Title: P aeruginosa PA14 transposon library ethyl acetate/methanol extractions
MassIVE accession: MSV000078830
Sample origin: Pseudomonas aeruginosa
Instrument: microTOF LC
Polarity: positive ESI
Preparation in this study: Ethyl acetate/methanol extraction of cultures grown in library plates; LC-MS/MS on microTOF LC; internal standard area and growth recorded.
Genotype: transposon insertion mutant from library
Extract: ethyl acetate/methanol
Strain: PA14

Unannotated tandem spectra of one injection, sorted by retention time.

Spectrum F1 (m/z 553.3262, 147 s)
Ion m/z	int
70.0618	640
86.0958	514
167.0802	1531
183.1456	920
184.1117	1056
195.0724	1124
211.1421	1754
212.1007	5186
213.1183	978
229.1526	10000
230.1598	1346
245.1206	514
264.1350	523
267.1360	775
308.1611	504
309.1395	1550
310.1452	717
325.1834	3013
326.1908	765
343.2035	1299
344.1797	1986
423.2315	988
440.2525	1860
441.2526	1047
465.6826	397
531.7374	426
536.3126	514
553.3318	775

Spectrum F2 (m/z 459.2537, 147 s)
Ion m/z	int
70.0605	567
72.0803	136
86.0965	155
98.0574	416
126.0535	412
166.0872	124
167.1150	174
169.1333	2037
170.1376	226
183.1501	177
195.1132	313
197.1269	1575
198.1325	257
228.1383	146
229.1494	254
235.1116	180
245.1354	130
251.1250	174
263.1389	10000
264.1444	1420
282.1450	124
314.0826	133
323.1619	130
348.1919	524
349.1847	124
360.1908	6489
361.1961	1470
362.1943	360

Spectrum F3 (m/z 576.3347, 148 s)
Ion m/z	int
110.0722	2891
149.0381	935
178.1331	3909
183.1519	7056
203.1098	1218
211.1412	8018
223.1544	10000
225.1589	1077
229.0947	963
229.1570	2323
230.1447	991
233.1275	1898
251.1479	6968
252.1477	1332
255.1570	906
262.1585	1048
283.0844	1048
301.0790	935
310.1413	963
326.2056	5381
327.2157	1473
330.2010	906
338.1910	935
360.1818	1105
373.2522	906
377.2156	906
461.2702	1190
469.1554	935

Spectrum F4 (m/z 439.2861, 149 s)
Ion m/z	int
70.0628	1110
86.0943	712
98.0581	444
116.0727	357
126.0552	598
150.1278	128
155.1556	155
166.1247	155
183.1493	6636
184.1505	470
195.1092	343
211.1437	4875
212.1461	477
225.1622	109
229.1544	10000
230.1588	920
231.1516	142
255.1673	149
308.1947	163
324.2193	130
326.2080	9116
327.2112	1469
328.2011	159

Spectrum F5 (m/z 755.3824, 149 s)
Ion m/z	int
86.0936	606
167.0784	880
183.1484	508
184.1038	1056
195.0753	561
203.0699	502
211.1465	671
212.1030	8887
213.1058	678
229.1544	10000
230.1583	867
231.1673	450
300.1168	626
309.1443	1187
316.1571	561
326.1829	665
343.1991	580
344.1945	463
377.2192	574
397.1292	515
413.2021	482
414.2033	430
439.2887	587
440.2497	8247
441.2570	2354
510.2182	437
527.2386	906
528.2468	554

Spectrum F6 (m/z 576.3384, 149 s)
Ion m/z	int
86.0982	951
110.0727	1815
116.0711	951
119.0567	1009
153.0648	1499
178.1337	2998
183.1489	4583
199.0606	1383
211.1443	6655
223.1550	8125
224.1541	2421
229.1514	1844
239.0376	922
242.0825	1153
251.1500	10000
252.1492	1182
296.1369	951
298.1696	951
311.1526	922
319.0880	2651
326.2024	3977
344.0813	1095
347.0910	1153
416.1534	1153
439.2994	1066
462.2216	1931
469.1696	951
574.2651	1038

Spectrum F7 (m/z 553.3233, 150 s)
Ion m/z	int
70.0618	723
106.0448	705
167.0827	1039
183.1437	1539
195.0940	760
200.1413	1484
211.1466	2654
212.1017	1317
213.0933	946
216.1488	946
229.1550	10000
230.1617	1521
244.1324	1874
245.1195	1447
246.1458	1224
266.1472	853
267.1345	1744
309.1472	2615
325.1869	2374
326.2001	3618
335.6559	742
341.1347	1058
341.8149	760
343.1989	1224
349.1842	835
397.1948	742
397.6904	742
440.2497	2561

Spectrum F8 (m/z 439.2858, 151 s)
Ion m/z	int
70.0630	1315
71.0692	181
86.0952	808
98.0580	474
99.0638	148
116.0703	863
126.0549	279
140.1405	175
155.1536	173
167.1486	203
183.1487	8638
184.1516	726
188.0563	131
195.1050	225
211.1440	10000
212.1479	1090
229.1548	7632
230.1597	841
231.1527	118
255.1759	216
308.1964	126
324.2276	594
325.2367	208
326.2086	6328
327.2102	1052
328.2093	227
378.7646	126
439.2823	175

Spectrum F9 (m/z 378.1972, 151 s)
Ion m/z	int
70.0625	2817
86.0945	1985
88.0370	964
97.0857	851
120.0797	2230
131.0771	832
149.0303	832
157.0626	2930
167.0813	5483
168.0880	1134
175.0710	2817
183.1479	4424
184.1082	4500
185.1136	983
195.0799	1777
196.0591	870
201.1221	2136
203.0675	1929
209.1311	1039
212.1016	9585
213.1107	1021
229.1528	10000
230.1584	1077
254.1083	1172
263.1350	945
282.1021	1021
309.1447	5635
310.1511	1550

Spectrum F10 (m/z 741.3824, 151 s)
Ion m/z	int
120.0830	746
155.0795	3213
183.1478	3040
211.1497	718
213.0940	663
217.1368	1482
229.1546	811
230.1140	10000
231.1132	1252
240.1705	985
244.1322	782
245.1325	1658
246.1255	829
252.1351	2238
268.1673	884
285.1967	1510
302.1508	1022
337.2238	3850
365.2173	2920
366.2256	893
399.2011	1086
440.2550	1409
484.2980	2891
485.2900	746
497.2709	782
512.2855	4824
513.2952	1713
594.3309	1335

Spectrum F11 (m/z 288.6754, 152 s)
Ion m/z	int
70.0617	613
81.0409	716
93.0401	1984
95.0569	1186
110.0704	9980
116.0699	3538
117.0688	573
122.0730	859
132.0584	634
136.0880	798
145.0498	654
151.1308	613
161.0765	736
178.1328	10000
179.1369	1248
180.1347	552
185.0788	552
189.1024	552
206.1278	1145
210.1001	552
222.0452	654
223.1582	7178
224.1611	1656
225.1046	675
228.0791	634
231.1408	654
251.1516	2781
286.1742	716

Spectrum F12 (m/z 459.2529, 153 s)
Ion m/z	int
70.0648	394
71.0575	200
72.0792	217
98.0584	511
115.1045	222
120.0810	327
126.0571	855
154.0755	205
169.1319	2048
197.1273	1582
212.0884	239
213.1164	217
226.1192	228
229.1468	511
239.1257	194
245.1314	211
251.1269	250
263.1392	10000
264.1397	672
318.2129	444
347.1139	250
348.1867	478
360.1902	4963
361.1949	1205
362.1953	211
364.2196	950
389.1555	300
416.8288	211

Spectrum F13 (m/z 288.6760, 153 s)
Ion m/z	int
70.0580	668
83.0573	1412
86.0931	1069
95.0613	1317
99.0550	553
110.0706	10000
111.0764	1813
116.0709	4121
138.0689	706
145.0189	553
151.1180	878
155.0899	611
167.1513	534
170.0480	611
178.1311	9429
179.1349	1030
188.0735	630
206.1260	3074
207.1328	611
211.0896	553
218.1207	744
219.1291	706
223.1542	7598
233.1418	534
239.1355	573
251.1521	1355
252.1506	706
257.1254	706

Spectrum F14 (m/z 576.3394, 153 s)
Ion m/z	int
110.0726	2377
116.0712	611
166.0598	849
178.1314	2546
179.1349	645
181.0939	594
183.1472	6128
184.1574	781
211.1424	6470
212.1484	1036
213.1241	1069
223.1552	10000
229.1485	3057
244.1292	1188
251.1494	6792
252.1485	2581
277.1029	628
326.2102	3311
327.2101	1409
327.6572	849
333.1374	679
348.1799	1086
349.2026	934
411.6784	628
439.2813	611
448.5386	679
461.2838	883
463.2856	628

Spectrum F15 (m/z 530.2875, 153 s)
Ion m/z	int
70.0616	404
120.0740	393
127.0839	1328
155.0800	3965
183.1449	329
197.1313	584
199.1231	393
217.1310	1403
218.0830	531
229.1553	10000
230.1586	1222
240.1739	414
245.1201	436
251.1203	340
284.1374	978
286.1778	893
288.1721	329
302.1482	935
303.1570	383
326.1705	351
353.1131	404
358.2099	351
377.2150	351
383.2216	1945
443.2222	329
488.8234	329
493.7117	446
526.2682	361

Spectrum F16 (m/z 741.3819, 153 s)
Ion m/z	int
120.0789	4443
129.1010	1571
147.1220	1379
155.0853	4482
183.1472	2375
211.1484	3909
212.1374	1379
217.1333	2261
224.1371	1417
229.1539	1342
230.1108	10000
245.1328	2338
252.1272	2720
299.1824	1494
337.2201	6895
338.2338	1379
365.2130	4980
370.2253	1417
415.2222	2452
457.7244	1494
484.2867	7700
485.2849	2413
486.3041	2222
499.6923	1456
512.2797	6128
513.2892	2069
724.3713	1494
741.3912	7627

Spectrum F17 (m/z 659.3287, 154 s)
Ion m/z	int
71.0575	458
141.1003	573
169.0943	4377
183.1460	547
199.1042	2544
211.1424	1030
217.1333	560
218.1434	483
227.1023	2710
228.1023	738
229.1129	865
243.1244	496
245.1275	1171
246.1190	623
316.1735	598
324.2331	547
325.1008	623
326.1955	547
344.1801	10000
345.1779	1577
381.3487	534
439.2856	1132
473.2363	598
491.2451	547
560.5430	560
569.1932	611
589.3097	471
657.3248	853

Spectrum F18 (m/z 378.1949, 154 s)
Ion m/z	int
70.0649	1177
86.0861	544
102.0526	559
103.0531	353
116.0708	485
120.0789	2456
122.0869	441
133.0342	382
144.0763	426
151.0914	515
197.0866	397
202.1115	426
209.1677	471
213.0925	632
217.1389	426
226.1096	515
229.1534	10000
230.1556	897
231.1380	456
237.1976	618
242.1117	632
245.1302	588
253.0836	412
256.0941	588
263.1371	515
264.1483	397
273.1066	500
311.1182	382

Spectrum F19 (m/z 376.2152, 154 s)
Ion m/z	int
70.0632	1519
86.0270	490
103.0550	839
114.0947	490
116.0708	380
120.0795	3845
168.0755	396
177.0424	443
183.1408	554
186.0771	475
197.1313	490
200.0907	459
224.1013	396
229.1542	10000
231.1069	807
240.1321	427
241.0615	554
255.1056	443
263.1291	775
265.1077	506
286.0875	443
299.1002	490
307.1173	396
309.1649	617
313.1903	427
339.1911	443
369.1375	665
371.1673	601

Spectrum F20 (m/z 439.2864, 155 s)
Ion m/z	int
70.0626	1044
86.0949	650
98.0575	343
116.0703	1190
126.0509	292
155.1518	137
167.1547	155
183.1491	9150
184.1504	1127
185.1535	131
211.1445	10000
212.1481	1071
229.1550	2120
230.1573	234
255.1703	228
324.2268	429
326.2091	1295
327.2086	199

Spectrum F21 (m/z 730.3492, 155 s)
Ion m/z	int
70.0624	421
84.0782	112
129.1022	339
130.0832	109
147.1118	762
148.1134	138
167.0786	287
217.1324	2507
218.1349	198
226.1526	1072
227.1518	353
243.0836	287
244.1659	10000
245.1661	880
246.1759	143
257.0968	172
312.1379	204
340.1311	1625
341.1359	290
391.2334	447
392.2379	131
459.2026	252
487.2029	266
488.2823	1506
489.2920	385

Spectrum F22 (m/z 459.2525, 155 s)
Ion m/z	int
70.0637	775
71.0629	268
98.0552	676
166.0837	374
167.1087	310
169.1340	3896
170.1343	705
195.1146	402
197.1290	1649
214.1196	240
217.1309	254
229.1487	261
233.1413	261
263.1387	10000
264.1346	1945
273.1173	247
280.0607	261
296.9267	261
348.1838	345
352.6823	261
360.1921	8076
361.1912	1459
362.2024	402
364.2213	662
365.2183	282
406.1234	247
412.7270	254
448.9711	374

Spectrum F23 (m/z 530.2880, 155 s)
Ion m/z	int
70.0631	587
120.0808	2092
121.0890	330
127.0851	1191
128.0802	380
155.0804	4138
156.0796	392
183.0740	257
189.1388	302
217.1319	2186
218.1345	358
229.1541	10000
230.1600	1560
245.1299	1997
246.1353	526
252.1355	280
268.1631	386
284.1438	654
286.1750	4294
287.1725	587
302.1494	638
365.2128	352
383.2325	3328
384.2317	962
393.2049	358
394.2180	274
489.2467	285
530.2950	380

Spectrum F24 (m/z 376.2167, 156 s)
Ion m/z	int
102.0526	942
115.0841	748
120.0816	4377
131.0494	997
148.0746	886
155.1004	803
175.1085	914
181.0855	831
183.1413	859
197.1225	748
203.0642	803
217.1276	2576
227.1173	942
229.1544	10000
230.1517	1801
231.1310	914
233.1315	748
244.1538	859
245.1364	803
256.2065	997
263.1371	1495
270.1548	859
277.1456	748
280.1303	748
281.1864	914
305.1102	803
310.2084	942
367.6574	1163

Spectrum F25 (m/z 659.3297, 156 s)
Ion m/z	int
70.0617	476
120.0788	499
126.0557	660
141.1008	2043
169.0961	2581
199.1064	1859
200.1102	384
206.1551	323
211.1326	430
217.1317	568
227.1044	4209
229.1250	745
245.1347	645
246.1244	668
247.1322	545
298.1504	814
316.1652	1152
326.1862	530
344.1792	10000
345.1835	2903
346.1823	745
360.1793	384
399.2165	338
413.2107	522
491.2479	1306
542.2596	614
588.2994	660
659.3292	837

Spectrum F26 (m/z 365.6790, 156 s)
Ion m/z	int
70.0617	1584
84.0755	1066
120.0817	929
124.1025	738
130.0827	1913
136.0582	1120
145.0727	792
147.1094	792
148.1035	984
167.0786	10000
181.0941	1530
204.1374	792
209.1349	956
215.0814	1394
217.1311	3579
218.1391	1257
221.1342	765
226.1647	1311
227.1388	1476
241.1013	792
244.1621	9673
245.1615	2896
264.1332	1257
290.1342	874
321.1024	820
342.1561	929
353.1613	901
361.1720	792

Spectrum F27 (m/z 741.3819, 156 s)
Ion m/z	int
99.9069	793
120.0810	1604
155.0817	2120
183.1492	2362
211.1432	1810
213.0887	966
217.1252	1224
229.1536	724
230.1155	10000
240.1750	1000
244.1335	759
252.1306	2052
301.1372	845
302.1558	1759
314.6700	724
337.2199	3171
365.2151	2156
371.2104	742
384.1174	742
399.1989	1172
467.2654	983
484.2870	2690
505.9531	724
512.2874	4551
513.2908	1259
577.3126	880
594.3134	1707
601.7799	742

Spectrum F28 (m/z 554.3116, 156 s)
Ion m/z	int
195.1141	723
200.1341	437
201.1237	2428
210.1552	464
211.1479	1842
213.0937	655
228.1367	818
229.1549	6523
230.1583	846
244.1221	750
245.1286	668
262.1583	478
263.1312	1515
267.1384	478
284.0859	505
305.1324	450
307.1734	491
310.1523	437
326.2091	10000
327.2096	1132
343.1431	464
349.4100	614
360.1925	900
424.1224	518
424.4112	627
439.1939	982
440.2136	655
552.2764	2006

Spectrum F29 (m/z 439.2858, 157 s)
Ion m/z	int
70.0642	472
86.0939	595
98.0581	130
116.0708	884
126.0524	167
140.1405	110
167.1538	174
183.1489	9795
184.1501	491
195.1176	110
211.1438	10000
212.1467	855
226.1508	101
229.1555	2162
230.1544	342
324.2298	485
325.2375	103
326.2080	1975
327.2053	143

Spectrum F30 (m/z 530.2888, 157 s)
Ion m/z	int
70.0621	1064
120.0800	1089
127.0848	2072
155.0797	3210
156.0853	529
165.0672	302
183.1465	913
211.1551	403
217.1327	2727
229.1559	10000
230.1576	775
240.1684	453
245.1250	844
246.1371	302
252.1342	365
268.1710	327
269.1453	491
270.1490	346
284.1346	605
286.1785	2179
287.1887	516
296.1256	258
302.1534	611
357.2236	416
383.2250	2482
384.2326	516
393.2113	655
530.2943	586

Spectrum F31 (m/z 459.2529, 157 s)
Ion m/z	int
70.0617	421
98.0609	940
101.0250	519
126.0458	491
159.0727	477
166.0876	687
169.1323	3408
186.0493	505
197.1332	1277
201.1252	519
203.1188	435
209.1127	477
229.1528	449
231.1081	533
243.1048	786
263.1407	10000
264.1399	968
269.0874	449
293.1496	603
299.1276	575
300.1096	533
328.1848	547
360.1910	6396
361.1888	1964
362.1974	463
364.2311	575
372.1199	463
381.6605	463

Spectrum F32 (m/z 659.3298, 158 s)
Ion m/z	int
120.0801	875
141.1011	995
169.0971	2605
183.1144	475
199.1076	1720
217.1315	1122
227.1032	3467
228.1058	253
229.1190	1599
230.1165	335
245.1290	1088
247.1235	665
248.1243	224
298.1493	583
316.1666	944
317.1724	397
326.1751	601
344.1823	10000
345.1853	1395
346.1857	240
374.1674	472
385.2194	273
392.1768	286
413.2160	536
491.2482	1323
492.2490	397
542.2610	477
588.3054	222

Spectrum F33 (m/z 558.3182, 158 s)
Ion m/z	int
70.0643	384
98.0609	331
166.0876	149
171.1509	612
195.1163	260
197.1226	164
198.7907	117
199.1469	309
201.1523	132
211.1426	164
225.1188	114
229.1514	196
245.1165	210
263.1385	8433
264.1422	999
265.1392	185
274.1192	121
283.2058	128
284.2150	114
327.2101	249
337.2105	132
344.1873	167
350.1731	139
360.1917	10000
361.1938	1799
362.1992	302
363.2062	132
461.0311	124

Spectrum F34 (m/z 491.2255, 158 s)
Ion m/z	int
70.0655	1205
104.0515	3694
116.0651	2269
120.0849	1526
132.0682	763
134.0730	884
173.1066	1225
181.0934	2289
201.1058	8716
217.1329	10000
229.0996	7271
233.1250	1486
245.1288	8496
246.1355	1265
258.7637	1024
263.1397	7290
275.0698	783
301.0268	783
307.6877	783
328.1688	3252
330.1546	1004
358.1669	1526
359.1278	763
360.1941	3013
376.1683	9336
377.1782	944
378.1632	1124
394.1789	783

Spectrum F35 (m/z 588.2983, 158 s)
Ion m/z	int
70.0617	1792
158.1212	1292
166.0819	1542
183.1489	2834
185.0926	2084
197.1316	1417
199.1091	4167
211.1321	1333
213.0906	1417
217.1366	4583
226.1099	1708
227.1044	10000
229.1453	1833
230.1051	1708
245.1281	4792
247.1327	3042
259.0816	1583
263.1407	2500
297.1366	1292
310.1075	1375
344.1819	9209
345.1779	1666
358.1380	1875
360.2158	1459
377.1783	1417
378.1658	2333
413.6730	1708
473.2833	1708

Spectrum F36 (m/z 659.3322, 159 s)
Ion m/z	int
70.0611	284
120.0799	787
141.1023	1630
169.0965	2869
183.1129	186
199.1082	1809
200.1089	182
217.1323	772
218.1366	188
227.1025	3411
228.1052	363
229.1172	1273
245.1249	1009
247.1282	772
298.1548	569
316.1652	1003
317.1677	243
326.1702	527
344.1821	10000
345.1840	1567
346.1813	306
374.1661	327
413.2188	231
491.2470	986
492.2517	251
542.2657	195
588.3057	312
659.3375	854

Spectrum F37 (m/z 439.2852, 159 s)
Ion m/z	int
70.0637	488
86.0916	1048
113.0758	175
116.0700	1536
126.0545	341
140.1426	312
156.1635	180
167.1476	151
169.1682	151
183.1484	8584
184.1498	883
197.1583	180
206.1551	161
211.1439	10000
212.1439	936
215.1355	322
226.1614	249
228.1559	180
229.1539	2954
230.1534	468
296.2268	161
301.1262	166
302.1446	161
324.2253	1287
326.2087	2014
327.2110	517
417.1936	171
439.2859	297

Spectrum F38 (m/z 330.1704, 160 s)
Ion m/z	int
70.0632	2252
72.0817	934
84.0404	3379
102.0526	1483
120.0810	5796
137.0712	2115
139.0860	934
141.1024	10000
145.0881	1071
151.0896	1346
152.0961	3489
159.0864	1016
169.0983	8408
183.1135	2666
190.0984	934
199.1121	4697
204.0191	1016
217.1300	5054
218.1364	1373
227.1049	2335
229.1196	1703
245.1269	5356
270.1616	6675
288.1743	1813
298.1549	7886
316.1685	1511
317.1689	906
325.1584	1483

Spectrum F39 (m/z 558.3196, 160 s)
Ion m/z	int
70.0617	175
98.0548	203
126.0557	135
148.0591	141
166.0842	132
167.1170	246
171.1493	1081
181.0940	141
183.1478	233
195.1120	282
197.1289	138
199.1404	448
213.1228	126
217.1541	154
229.1468	157
244.7872	126
245.1277	175
263.1389	9619
264.1402	936
296.1912	157
324.2281	135
326.2039	353
327.2138	160
342.1745	206
360.1921	10000
361.1930	1382
362.1983	347
376.6831	132

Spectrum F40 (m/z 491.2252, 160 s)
Ion m/z	int
104.0526	4216
116.0709	2080
120.0828	4187
126.0557	1111
155.0662	1025
175.0804	1111
181.0968	1880
182.0990	912
187.0872	854
195.0695	912
198.1261	1196
201.1041	2935
211.1453	1852
217.1314	10000
229.1529	5498
235.1477	1396
243.1131	969
245.1279	7607
246.1607	1168
253.1244	912
261.2714	940
263.1413	1595
267.0938	1083
328.1624	2051
330.1428	883
358.1429	997
360.1895	1339
376.1670	4929

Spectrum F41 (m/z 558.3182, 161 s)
Ion m/z	int
70.0612	765
71.0629	159
98.0553	255
127.0669	168
167.1102	164
169.1212	287
171.1470	774
172.1585	374
183.1448	196
195.1113	646
196.0670	173
197.1226	250
199.1389	401
203.1006	155
213.1228	191
229.1535	382
258.1487	150
263.1385	10000
264.1450	920
265.1436	214
326.2026	219
327.2048	332
360.1922	9858
361.1890	1584
362.1989	332
385.1926	155
412.0928	178
496.1086	164

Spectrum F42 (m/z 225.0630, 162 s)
Ion m/z	int
120.9558	298
125.0345	326
130.0347	569
136.9967	177
138.9599	270
146.0556	326
150.0357	503
152.0536	773
153.0488	214
154.0440	252
156.9711	382
158.0571	345
159.0603	280
171.0594	280
176.0263	205
178.0405	550
179.0598	10000
180.0621	1267
181.0706	447
184.9660	596
197.0684	829
207.0553	2646
208.0607	773
225.0668	1426

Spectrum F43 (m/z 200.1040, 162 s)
Ion m/z	int
96.9915	311
128.0603	378
130.0703	514
145.0497	338
146.0571	703
147.9893	419
155.0742	473
158.0792	176
159.0029	270
159.0673	2554
160.0794	500
162.0649	297
168.0846	1271
169.0771	311
170.0681	514
172.0767	2284
173.0797	1378
174.9743	419
184.0749	10000
185.0823	4136
186.0860	324
200.1056	8867

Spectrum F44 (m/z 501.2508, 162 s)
Ion m/z	int
120.0811	1368
130.0589	1293
136.0806	1103
155.0821	2281
167.1185	1141
171.0756	1445
183.0962	1293
183.1487	2053
198.0723	1141
217.1353	2546
229.1570	2737
230.1126	10000
233.1277	1978
239.1626	1216
240.1620	1293
245.1264	1179
253.1346	1863
272.1281	1141
290.0908	1521
295.2267	1293
301.1987	1216
302.1642	1103
326.0097	1179
339.1680	1103
362.2267	1674
371.0262	1597
380.2296	1293
389.2062	1216

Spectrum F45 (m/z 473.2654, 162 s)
Ion m/z	int
70.0497	712
101.0634	480
107.0447	465
114.0948	465
120.0811	1177
183.1449	1177
185.1134	610
188.0650	509
198.1027	450
204.1102	480
215.1375	1192
217.1311	4434
218.1322	930
220.0689	712
229.1545	10000
230.1568	1628
231.1601	494
245.1295	843
247.0456	1686
262.0964	698
263.1341	567
310.1748	916
331.2209	567
337.1753	538
365.0954	450
372.1936	523
381.6603	567
389.7094	538

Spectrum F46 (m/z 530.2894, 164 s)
Ion m/z	int
70.0624	400
116.0690	232
120.0796	872
127.0860	2610
128.0854	333
155.0807	3826
156.0828	396
183.1497	567
217.1331	1298
229.1537	10000
230.1582	1353
231.1599	202
245.1276	970
252.1370	310
253.1310	189
270.1460	516
274.1526	227
284.1422	554
286.1765	2172
287.1771	330
302.1522	428
337.2264	302
376.2248	262
383.2290	2086
384.2317	380
393.2098	370
399.2073	219
530.2971	340

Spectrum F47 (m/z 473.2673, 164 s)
Ion m/z	int
70.0630	392
105.0689	430
116.0709	417
120.0811	430
132.0824	405
140.1481	443
150.1294	480
181.1284	392
183.1510	1125
184.1564	518
203.1461	430
211.0621	392
213.1136	443
217.1319	5737
218.1270	569
229.1544	10000
230.1574	1251
231.1498	746
245.1269	936
246.0616	480
247.0540	443
263.1367	733
269.0874	506
316.1305	468
346.1768	443
376.2160	809
414.1528	493
470.0944	506

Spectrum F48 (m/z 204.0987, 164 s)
Ion m/z	int
86.0921	335
104.0456	503
130.0662	717
133.1005	533
144.0434	839
146.0683	442
158.0590	1600
159.0672	10000
160.0721	1311
161.0748	778
162.0579	2180
168.0344	656
170.0648	412
172.0752	1722
173.0789	290
175.0592	533
176.0686	594
179.0584	427
186.0947	518
202.1241	3459

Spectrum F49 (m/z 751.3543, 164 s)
Ion m/z	int
70.0564	1310
120.0811	2588
166.0880	1693
167.0900	1661
169.1298	3003
197.1239	3418
199.1053	2556
209.0970	2013
229.1584	1821
233.1349	2300
261.1223	3833
263.1416	10000
264.1365	3481
326.1729	6484
328.1654	1565
343.1786	2491
360.1891	3611
361.1916	1533
374.1732	2173
376.2084	1373
392.1823	2428
393.1775	1565
461.2346	1406
489.2319	9585
490.2393	4983
588.3002	2460
590.3113	1278
751.3562	2460

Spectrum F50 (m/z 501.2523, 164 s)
Ion m/z	int
70.0663	2363
110.0730	1335
119.0565	1267
121.0680	1165
136.0751	3186
144.0765	1165
146.0957	1061
159.1056	1472
183.1414	1267
184.0742	2944
213.0900	1849
224.1397	1027
227.1174	1233
229.1496	1986
230.1109	10000
231.1170	2500
233.1298	1370
284.1398	1027
290.1017	1027
301.1779	1404
329.1939	1233
337.2270	1952
349.1718	1027
349.6925	1233
365.2230	2261
390.1877	1061
408.2022	1130
460.4427	1301

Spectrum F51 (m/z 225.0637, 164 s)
Ion m/z	int
125.0345	303
130.0371	374
143.0607	280
152.0463	467
153.0464	641
155.0742	257
170.0627	338
171.0505	315
174.9847	479
178.0341	467
179.0612	10000
180.0636	1062
181.0684	1132
182.0819	467
184.9660	257
196.0858	222
197.0710	1260
198.0634	268
207.0569	3408
208.0588	548
212.0634	315
